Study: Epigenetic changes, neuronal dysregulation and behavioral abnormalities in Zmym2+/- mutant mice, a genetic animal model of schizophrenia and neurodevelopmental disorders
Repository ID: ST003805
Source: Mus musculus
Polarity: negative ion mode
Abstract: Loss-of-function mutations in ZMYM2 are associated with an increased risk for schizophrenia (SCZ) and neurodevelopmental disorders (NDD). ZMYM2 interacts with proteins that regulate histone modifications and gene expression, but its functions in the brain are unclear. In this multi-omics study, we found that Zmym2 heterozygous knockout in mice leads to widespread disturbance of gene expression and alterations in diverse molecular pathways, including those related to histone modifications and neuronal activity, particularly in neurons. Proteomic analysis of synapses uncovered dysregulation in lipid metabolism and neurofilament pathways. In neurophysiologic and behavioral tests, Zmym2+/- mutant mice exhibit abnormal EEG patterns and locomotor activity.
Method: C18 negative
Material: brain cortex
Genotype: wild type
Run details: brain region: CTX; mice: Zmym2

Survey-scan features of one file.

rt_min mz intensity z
0.82 320.062 2.2e6 -
0.82 405.047 2.0e6 -
0.82 274.025 2.0e6 -
0.82 437.073 1.8e6 -
0.82 609.869 1.4e6 -
0.82 393.043 1.4e6 -
0.82 336.016 1.4e6 -
0.82 538.116 1.4e6 -
0.82 779.080 1.3e6 -
0.82 639.009 1.3e6 -
0.82 541.032 1.2e6 -
0.82 305.032 1.2e6 -
0.82 527.037 1.1e6 -
0.82 422.061 1.0e6 -
0.82 801.817 1.0e6 -
0.82 261.037 9.6e5 -
0.82 288.040 9.0e5 -
0.82 703.840 8.3e5 -
0.82 462.961 7.9e5 -
0.82 484.986 7.3e5 -
0.82 593.122 6.6e5 -
0.82 302.099 5.9e5 -
0.82 350.108 5.3e5 -
0.82 337.853 4.6e5 -
0.82 173.734 4.4e5 -
0.82 306.005 4.3e5 -
0.82 95.952 4.1e5 -
0.82 617.028 2.8e6 -
0.82 533.101 2.5e6 1
0.82 579.072 2.5e6 -
0.82 401.050 2.3e6 -
0.82 417.020 2.2e6 -
0.82 650.928 2.2e6 -
0.82 398.885 2.1e6 -
0.82 662.156 2.0e6 1
0.82 409.042 1.8e6 -
0.82 242.981 1.7e6 -
0.82 715.005 1.2e6 -
0.82 129.038 1.2e6 -
0.82 80.963 1.2e6 -
0.82 351.037 1.0e6 -
0.82 188.986 8.9e5 -
0.82 605.863 8.8e5 -
0.82 499.036 7.9e5 -
0.82 407.026 7.1e5 -
0.82 134.976 6.3e5 -
0.82 496.002 5.7e5 -
0.82 533.067 5.6e5 -
0.82 161.045 5.6e5 -
0.82 684.830 5.0e5 -
0.82 408.045 4.7e5 -
0.82 294.029 4.1e5 -
0.83 226.012 3.0e6 -
0.83 172.991 2.9e6 -
0.83 152.986 2.7e6 -
0.83 241.011 2.6e6 -
0.83 138.970 2.4e6 -
0.83 178.965 2.1e6 -
0.83 443.811 2.1e6 -
0.83 226.986 2.1e6 -
0.83 220.976 2.0e6 -
0.83 447.817 2.0e6 -
0.83 175.037 1.9e6 -
0.83 210.991 1.9e6 -
0.83 94.981 1.3e6 -
0.83 166.965 1.2e6 -
0.83 222.955 1.2e6 -
0.83 736.986 1.0e6 -
0.83 587.017 9.7e5 -
0.83 240.965 8.7e5 -
0.83 604.068 8.5e5 -
0.83 103.004 8.2e5 -
0.83 590.904 8.1e5 -
0.83 436.076 8.0e5 -
0.83 286.971 7.5e5 -
0.83 505.072 7.3e5 -
0.83 252.965 6.8e5 -
0.83 329.004 6.7e5 -
0.83 382.100 6.3e5 -
0.83 222.991 6.1e5 -
0.83 435.829 6.0e5 -
0.83 206.960 5.2e5 -
0.83 620.918 5.1e5 -
0.83 609.081 4.7e5 -
0.83 119.035 4.1e5 -
0.83 218.103 3.6e5 -
0.83 98.956 2.9e6 -
0.83 208.976 2.5e6 -
0.83 236.971 2.4e6 -
0.83 307.007 2.0e6 -
0.83 586.853 1.5e6 -
0.83 178.940 1.4e6 -
0.83 207.014 1.2e6 -
0.83 294.927 1.1e6 -
0.83 522.941 1.0e6 -
0.83 599.017 1.0e6 -
0.83 566.050 1.0e6 -
0.83 212.970 1.0e6 -
0.83 530.066 9.8e5 -
0.83 445.016 9.6e5 -
